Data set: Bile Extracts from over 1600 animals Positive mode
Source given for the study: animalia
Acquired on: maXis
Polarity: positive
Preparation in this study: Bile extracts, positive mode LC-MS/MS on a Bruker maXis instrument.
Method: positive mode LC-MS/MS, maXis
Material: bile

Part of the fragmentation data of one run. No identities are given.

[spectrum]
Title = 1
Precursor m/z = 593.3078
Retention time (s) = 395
mass | intensity
---: | ---:
245.077 | 0.06
301.140 | 0.63
302.145 | 0.09
315.155 | 1.00
316.160 | 0.32

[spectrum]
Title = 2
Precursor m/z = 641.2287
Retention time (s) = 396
mass | intensity
---: | ---:
131.038 | 0.03
135.009 | 0.03
165.087 | 0.13
167.046 | 0.05
167.087 | 0.03
198.976 | 0.04
200.954 | 0.03
244.977 | 0.03
245.075 | 0.07
297.059 | 0.05
301.140 | 0.11
315.155 | 1.00
316.160 | 0.27
317.117 | 0.04
349.060 | 0.10
350.067 | 0.03
350.295 | 0.04
361.153 | 0.03
362.203 | 0.03
364.313 | 0.06
365.131 | 0.14
365.209 | 0.06
381.120 | 0.08
464.219 | 0.05

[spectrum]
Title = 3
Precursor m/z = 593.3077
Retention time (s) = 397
mass | intensity
---: | ---:
245.079 | 0.10
301.142 | 0.57
302.142 | 0.12
315.156 | 1.00
316.160 | 0.18
317.158 | 0.05

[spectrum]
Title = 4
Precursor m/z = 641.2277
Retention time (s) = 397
mass | intensity
---: | ---:
165.089 | 0.09
245.081 | 0.07
297.038 | 0.04
297.061 | 0.04
301.149 | 0.06
302.138 | 0.09
315.158 | 1.00
316.116 | 0.05
316.149 | 0.10
324.287 | 0.04
349.018 | 0.04
360.328 | 0.04
363.206 | 0.08
364.305 | 0.04
364.334 | 0.05
365.133 | 0.20
366.145 | 0.05

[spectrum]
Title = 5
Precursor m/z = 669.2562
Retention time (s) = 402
mass | intensity
---: | ---:
149.135 | 0.04
200.947 | 0.04
301.136 | 1.00
302.139 | 0.17
389.255 | 0.04
391.107 | 0.97
392.086 | 0.13
393.111 | 0.07
622.060 | 0.04
667.372 | 0.07

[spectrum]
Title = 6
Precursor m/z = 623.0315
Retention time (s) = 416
mass | intensity
---: | ---:
125.991 | 0.06
245.935 | 0.06
247.930 | 0.05
269.940 | 0.04
287.941 | 0.04
289.943 | 0.09
290.929 | 0.04
291.938 | 0.12
292.920 | 0.04
301.140 | 0.14
311.933 | 0.04
311.958 | 0.04
331.953 | 0.11
332.941 | 0.04
333.950 | 0.05
351.960 | 0.11
352.955 | 0.06
353.958 | 0.05
371.964 | 0.05
373.964 | 0.05
393.964 | 0.21
413.974 | 0.19
414.965 | 0.04
415.971 | 0.19
455.986 | 0.26
457.983 | 0.07
475.994 | 0.29
477.003 | 0.06
477.990 | 0.43
478.987 | 0.07
540.008 | 1.00
541.000 | 0.10
542.016 | 0.05
558.016 | 0.35
559.015 | 0.06
623.031 | 0.87

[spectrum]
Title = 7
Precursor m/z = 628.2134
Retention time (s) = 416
mass | intensity
---: | ---:
301.141 | 1.00
302.145 | 0.14
349.058 | 0.12
350.060 | 0.05

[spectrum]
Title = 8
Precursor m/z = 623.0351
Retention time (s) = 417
mass | intensity
---: | ---:
125.993 | 0.05
245.935 | 0.03
246.924 | 0.04
269.937 | 0.04
287.947 | 0.04
289.937 | 0.09
291.940 | 0.04
292.927 | 0.05
301.143 | 0.12
329.955 | 0.05
331.957 | 0.16
333.950 | 0.05
351.960 | 0.11
352.951 | 0.05
353.958 | 0.08
373.962 | 0.05
391.979 | 0.04
393.972 | 0.22
395.964 | 0.06
411.974 | 0.05
413.933 | 0.05
413.975 | 0.17
414.966 | 0.05
415.975 | 0.14
416.952 | 0.05
455.986 | 0.21
457.978 | 0.09
475.993 | 0.30
477.987 | 0.42
478.982 | 0.08
540.008 | 1.00
540.945 | 0.04
541.003 | 0.10
558.014 | 0.36
559.018 | 0.05
623.035 | 0.87

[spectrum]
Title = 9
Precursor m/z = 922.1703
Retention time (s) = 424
mass | intensity
---: | ---:
184.072 | 0.03
200.950 | 0.04
226.949 | 0.05
301.140 | 1.00
302.115 | 0.04
302.143 | 0.23
303.143 | 0.03
319.144 | 0.03
531.206 | 0.03
643.891 | 0.05
644.010 | 0.03
646.259 | 0.03

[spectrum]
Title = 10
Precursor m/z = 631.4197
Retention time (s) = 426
mass | intensity
---: | ---:
115.954 | 0.03
173.083 | 0.03
184.073 | 0.07
245.068 | 0.03
274.741 | 0.03
301.138 | 1.00
302.103 | 0.05
302.141 | 0.20
305.213 | 0.04
353.266 | 0.11
355.193 | 0.03
425.064 | 0.03

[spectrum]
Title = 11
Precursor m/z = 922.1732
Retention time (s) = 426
mass | intensity
---: | ---:
226.958 | 0.03
301.076 | 0.03
301.139 | 1.00
302.141 | 0.14
303.146 | 0.05
319.154 | 0.03
378.922 | 0.04
644.011 | 0.03

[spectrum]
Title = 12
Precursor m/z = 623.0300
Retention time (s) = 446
mass | intensity
---: | ---:
125.993 | 0.05
247.936 | 0.04
269.939 | 0.04
287.947 | 0.06
289.939 | 0.09
290.936 | 0.07
301.136 | 0.07
329.959 | 0.04
331.954 | 0.13
333.941 | 0.04
351.951 | 0.07
353.954 | 0.06
371.969 | 0.05
373.963 | 0.05
391.971 | 0.06
393.914 | 0.05
393.969 | 0.22
395.964 | 0.08
411.985 | 0.06
413.934 | 0.05
413.977 | 0.14
415.977 | 0.17
434.969 | 0.05
455.985 | 0.24
457.984 | 0.08
475.990 | 0.27
477.925 | 0.06
477.992 | 0.43
478.974 | 0.07
494.005 | 0.06
539.882 | 0.06
540.005 | 0.99
541.012 | 0.12
558.017 | 0.38
559.026 | 0.06
623.032 | 1.00

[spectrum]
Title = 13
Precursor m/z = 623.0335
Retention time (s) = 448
mass | intensity
---: | ---:
204.976 | 0.04
243.940 | 0.04
245.940 | 0.04
274.937 | 0.03
287.950 | 0.07
289.947 | 0.07
290.927 | 0.05
301.138 | 0.04
309.952 | 0.04
329.951 | 0.05
331.953 | 0.13
332.928 | 0.04
333.946 | 0.05
351.961 | 0.11
353.952 | 0.07
371.968 | 0.04
373.939 | 0.03
391.971 | 0.05
393.923 | 0.06
393.968 | 0.24
394.964 | 0.04
413.973 | 0.12
415.972 | 0.15
416.938 | 0.05
455.987 | 0.24
457.985 | 0.08
475.991 | 0.18
476.997 | 0.04
477.991 | 0.49
478.983 | 0.06
539.926 | 0.08
540.007 | 1.00
540.997 | 0.12
558.013 | 0.31
559.018 | 0.04
623.029 | 0.79

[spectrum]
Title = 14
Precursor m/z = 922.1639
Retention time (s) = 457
mass | intensity
---: | ---:
97.106 | 0.03
158.971 | 0.03
200.950 | 0.09
226.958 | 0.09
242.931 | 0.06
301.068 | 0.05
301.138 | 1.00
302.129 | 0.12
310.932 | 0.06
378.923 | 0.08
436.878 | 0.03
516.922 | 0.04
543.346 | 0.03
643.994 | 0.04
854.661 | 0.03

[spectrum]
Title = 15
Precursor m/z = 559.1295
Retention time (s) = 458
mass | intensity
---: | ---:
101.028 | 0.01
148.961 | 0.01
158.954 | 0.01
158.969 | 0.01
216.921 | 0.01
223.053 | 0.01
225.044 | 0.01
225.066 | 0.01
287.003 | 0.01
301.053 | 0.01
411.184 | 0.01
509.221 | 0.01
559.129 | 1.00

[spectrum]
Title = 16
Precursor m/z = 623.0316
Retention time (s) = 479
mass | intensity
---: | ---:
125.994 | 0.05
185.946 | 0.04
216.925 | 0.04
247.935 | 0.08
269.936 | 0.06
287.960 | 0.04
289.942 | 0.09
290.923 | 0.07
292.921 | 0.05
309.953 | 0.10
311.945 | 0.04
331.954 | 0.16
333.951 | 0.06
351.958 | 0.15
353.950 | 0.09
393.967 | 0.24
394.975 | 0.04
395.961 | 0.08
413.975 | 0.19
414.957 | 0.04
415.975 | 0.20
416.964 | 0.05
455.986 | 0.31
457.976 | 0.10
475.992 | 0.19
477.000 | 0.06
477.882 | 0.04
477.988 | 0.46
478.993 | 0.07
493.992 | 0.04
540.003 | 1.00
540.976 | 0.08
541.006 | 0.11
558.014 | 0.29
559.022 | 0.06
623.029 | 0.88

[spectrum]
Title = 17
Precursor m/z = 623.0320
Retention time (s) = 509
mass | intensity
---: | ---:
158.969 | 0.07
204.978 | 0.09
208.972 | 0.06
226.949 | 0.10
247.933 | 0.05
287.946 | 0.07
289.947 | 0.15
290.931 | 0.10
292.930 | 0.07
309.961 | 0.05
311.941 | 0.06
329.962 | 0.07
331.947 | 0.20
351.958 | 0.16
352.937 | 0.06
354.937 | 0.06
373.948 | 0.06
393.969 | 0.27
395.973 | 0.07
411.983 | 0.04
413.975 | 0.14
415.972 | 0.17
416.971 | 0.06
455.977 | 0.24
457.983 | 0.07
475.991 | 0.23
477.000 | 0.05
477.986 | 0.45
494.007 | 0.09
539.882 | 0.06
540.008 | 0.96
541.013 | 0.19
557.921 | 0.05
558.014 | 0.34
559.018 | 0.08
623.031 | 1.00

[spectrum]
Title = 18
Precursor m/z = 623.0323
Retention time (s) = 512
mass | intensity
---: | ---:
125.993 | 0.05
158.966 | 0.04
200.953 | 0.10
216.918 | 0.09
226.947 | 0.12
245.939 | 0.05
289.935 | 0.09
290.926 | 0.06
291.913 | 0.04
311.270 | 0.05
329.961 | 0.05
331.957 | 0.17
334.937 | 0.04
351.950 | 0.08
352.953 | 0.05
353.955 | 0.06
391.975 | 0.04
393.971 | 0.19
395.964 | 0.07
413.974 | 0.16
414.981 | 0.06
415.970 | 0.13
455.984 | 0.23
456.979 | 0.05
457.976 | 0.06
475.987 | 0.24
476.996 | 0.05
477.992 | 0.34
478.996 | 0.06
493.999 | 0.05
539.922 | 0.07
540.009 | 1.00
541.009 | 0.06
558.016 | 0.24
560.008 | 0.04
623.035 | 0.76

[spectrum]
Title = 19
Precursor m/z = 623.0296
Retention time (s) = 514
mass | intensity
---: | ---:
158.971 | 0.05
200.954 | 0.13
216.926 | 0.13
226.948 | 0.13
245.941 | 0.08
248.981 | 0.06
267.947 | 0.06
287.956 | 0.08
290.925 | 0.05
329.929 | 0.05
331.943 | 0.09
333.946 | 0.07
351.957 | 0.07
353.952 | 0.09
391.986 | 0.06
393.877 | 0.05
393.972 | 0.24
394.965 | 0.09
395.937 | 0.05
413.974 | 0.11
415.971 | 0.26
455.924 | 0.06
455.986 | 0.19
457.975 | 0.08
475.948 | 0.07
475.992 | 0.19
477.898 | 0.07
477.989 | 0.29
478.970 | 0.09
540.001 | 0.96
541.002 | 0.14
558.016 | 0.34
559.030 | 0.05
581.173 | 0.07
602.020 | 0.06
623.033 | 1.00

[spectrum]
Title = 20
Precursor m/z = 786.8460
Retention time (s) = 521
mass | intensity
---: | ---:
104.112 | 0.05
107.970 | 0.04
125.000 | 0.05
174.922 | 0.03
174.956 | 0.08
184.073 | 1.00
200.953 | 0.23
216.898 | 0.04
226.952 | 0.11
242.940 | 0.10
244.972 | 0.04
252.864 | 0.07
310.924 | 0.12
311.930 | 0.03
321.241 | 0.03
336.929 | 0.05
339.168 | 0.03
378.860 | 0.05
378.914 | 0.23
400.826 | 0.03
446.901 | 0.06
784.571 | 0.04

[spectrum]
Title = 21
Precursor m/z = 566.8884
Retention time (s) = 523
mass | intensity
---: | ---:
158.966 | 0.32
161.020 | 0.03
162.045 | 0.03
200.949 | 0.03
206.903 | 0.03
226.950 | 1.00
227.959 | 0.06
228.957 | 0.07
244.895 | 0.03
282.282 | 0.04
283.248 | 0.05
284.270 | 0.03
294.869 | 0.05
298.849 | 0.03
302.971 | 0.03
310.312 | 0.04
311.310 | 0.04
341.289 | 0.03
346.795 | 0.03
565.145 | 0.07

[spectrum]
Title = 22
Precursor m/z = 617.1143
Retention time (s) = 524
mass | intensity
---: | ---:
195.093 | 0.05
206.892 | 0.05
216.932 | 0.05
352.796 | 0.05
615.577 | 0.04
617.119 | 1.00

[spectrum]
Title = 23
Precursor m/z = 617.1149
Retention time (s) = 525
mass | intensity
---: | ---:
158.967 | 0.05
200.955 | 0.02
216.923 | 0.06
226.954 | 0.07
304.038 | 0.02
337.102 | 0.02
416.947 | 0.02
433.837 | 0.02
617.113 | 1.00

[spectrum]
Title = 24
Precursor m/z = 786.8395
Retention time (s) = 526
mass | intensity
---: | ---:
104.097 | 0.08
135.005 | 0.05
158.963 | 0.06
174.951 | 0.26
184.075 | 1.00
200.950 | 0.22
216.918 | 0.05
218.934 | 0.05
226.953 | 0.34
242.938 | 0.09
250.878 | 0.06
310.930 | 0.20
315.021 | 0.05
320.868 | 0.05
336.926 | 0.11
378.915 | 0.37
446.895 | 0.06
533.362 | 0.05
574.421 | 0.05
784.240 | 0.05

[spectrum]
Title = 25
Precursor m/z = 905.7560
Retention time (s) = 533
mass | intensity
---: | ---:
135.002 | 0.05
158.968 | 0.20
163.161 | 0.06
200.919 | 0.08
200.945 | 0.11
216.919 | 0.08
218.928 | 0.05
226.952 | 1.00
227.966 | 0.07
265.250 | 0.05
294.940 | 0.11
328.883 | 0.06
336.926 | 0.07
362.849 | 0.08
362.921 | 0.17
430.827 | 0.06
430.852 | 0.06
430.903 | 0.27
431.921 | 0.06
498.893 | 0.09
562.851 | 0.05
601.529 | 0.16
603.552 | 0.11
604.545 | 0.05
623.516 | 0.14
624.470 | 0.05
624.507 | 0.06
625.523 | 0.11
634.864 | 0.06
649.525 | 0.07
652.606 | 0.06
653.588 | 0.10
776.575 | 0.08
777.614 | 0.08
836.687 | 0.07
905.761 | 0.80

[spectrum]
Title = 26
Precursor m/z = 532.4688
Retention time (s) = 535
mass | intensity
---: | ---:
134.994 | 0.08
158.964 | 0.18
183.073 | 0.06
184.892 | 0.04
190.924 | 0.09
192.917 | 0.05
200.952 | 0.40
216.916 | 0.07
226.946 | 0.12
270.977 | 0.05
493.569 | 0.04
529.422 | 0.06
532.463 | 1.00

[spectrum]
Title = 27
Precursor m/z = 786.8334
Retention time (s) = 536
mass | intensity
---: | ---:
174.947 | 0.04
184.071 | 0.21
200.929 | 0.04
200.950 | 0.08
226.950 | 0.10
242.946 | 0.07
244.974 | 0.04
310.929 | 0.16
320.862 | 0.04
378.907 | 0.06
782.194 | 0.03
783.190 | 0.85
784.184 | 1.00
785.190 | 0.64

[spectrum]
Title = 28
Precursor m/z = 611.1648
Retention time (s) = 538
mass | intensity
---: | ---:
135.007 | 0.03
167.073 | 0.01
184.074 | 0.03
200.878 | 0.01
200.951 | 0.34
201.956 | 0.02
216.893 | 0.02
226.945 | 0.03
268.979 | 0.01
270.973 | 0.02
310.924 | 0.01
336.900 | 0.03
336.933 | 0.04
544.246 | 0.02
611.161 | 1.00

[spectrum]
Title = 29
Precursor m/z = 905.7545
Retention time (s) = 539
mass | intensity
---: | ---:
158.970 | 0.10
172.990 | 0.05
175.038 | 0.05
184.895 | 0.05
200.952 | 0.20
226.950 | 1.00
227.906 | 0.05
232.915 | 0.06
251.131 | 0.05
265.934 | 0.05
294.936 | 0.10
326.892 | 0.06
330.863 | 0.05
336.922 | 0.07
352.900 | 0.11
362.847 | 0.08
362.882 | 0.06
362.927 | 0.28
377.252 | 0.05
420.898 | 0.05
430.857 | 0.05
430.913 | 0.24
498.894 | 0.10
530.884 | 0.05
566.879 | 0.05
601.497 | 0.05
604.539 | 0.06
623.504 | 0.09
625.497 | 0.07
634.868 | 0.05
644.846 | 0.05
776.583 | 0.05
835.659 | 0.09
837.373 | 0.05
903.640 | 0.06
905.755 | 0.41

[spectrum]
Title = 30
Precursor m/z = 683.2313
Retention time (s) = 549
mass | intensity
---: | ---:
158.957 | 0.07
171.004 | 0.05
184.875 | 0.06
200.951 | 0.11
216.924 | 0.14
218.926 | 0.10
225.039 | 0.05
226.952 | 0.27
245.079 | 1.00
246.088 | 0.09
285.990 | 0.04
299.027 | 0.04
299.069 | 0.06
355.058 | 0.10
373.084 | 0.04
461.139 | 0.06
462.134 | 0.05
614.883 | 0.04
681.202 | 0.08
681.456 | 0.04
683.226 | 0.28
